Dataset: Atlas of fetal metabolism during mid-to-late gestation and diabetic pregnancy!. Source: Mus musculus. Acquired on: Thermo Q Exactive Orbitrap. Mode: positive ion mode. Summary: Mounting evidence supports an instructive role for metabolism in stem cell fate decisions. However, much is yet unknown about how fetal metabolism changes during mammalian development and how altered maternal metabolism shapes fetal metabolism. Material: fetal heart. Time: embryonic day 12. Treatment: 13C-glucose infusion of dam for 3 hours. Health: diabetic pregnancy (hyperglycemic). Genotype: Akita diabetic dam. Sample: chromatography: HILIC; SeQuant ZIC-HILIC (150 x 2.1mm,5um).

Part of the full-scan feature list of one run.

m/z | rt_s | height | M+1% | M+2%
253.0080 | 538 | 2.1e4 | - | -
209.0687 | 538 | 1.4e4 | - | -
241.9853 | 538 | 1.3e4 | - | -
89.1077 | 538 | 1.3e4 | - | -
187.0962 | 538 | 1.1e4 | - | -
93.0654 | 538 | 9.7e3 | - | -
188.0916 | 538 | 9.6e3 | - | -
186.1598 | 541 | 5.3e4 | - | -
193.0945 | 541 | 4.3e4 | - | -
543.0741 | 541 | 2.1e4 | - | -
213.0154 | 541 | 1.9e4 | - | -
530.1498 | 541 | 1.5e4 | - | -
527.1568 | 541 | 1.4e4 | - | -
115.0755 | 541 | 9.7e3 | - | -
338.0850 | 544 | 2.1e5 | 11 | -
389.1309 | 544 | 9.4e4 | 14 | -
324.0583 | 544 | 9.4e4 | 11 | -
205.0817 | 544 | 7.3e4 | - | -
588.0856 | 544 | 7.1e4 | - | -
402.0552 | 544 | 5.3e4 | 23 | -
283.9665 | 544 | 4.0e4 | - | -
522.2019 | 544 | 3.2e4 | - | -
549.1722 | 544 | 1.5e4 | - | -
89.0714 | 544 | 1.4e4 | - | -
408.0747 | 544 | 9.2e3 | - | -
84.0813 | 544 | 8.5e3 | - | -
244.0787 | 548 | 1.6e5 | 9 | -
366.0800 | 548 | 7.7e4 | - | -
469.0487 | 548 | 6.6e4 | - | -
261.1204 | 548 | 4.3e4 | - | -
346.0397 | 548 | 3.3e4 | - | -
424.0372 | 548 | 2.8e4 | - | -
198.0968 | 548 | 2.4e4 | - | -
152.0704 | 548 | 2.2e4 | - | -
175.0824 | 548 | 2.0e4 | - | -
207.0054 | 548 | 1.6e4 | - | -
112.0507 | 548 | 1.6e4 | - | -
610.0669 | 548 | 1.5e4 | - | -
219.0263 | 548 | 1.5e4 | - | -
562.1533 | 548 | 1.2e4 | - | -
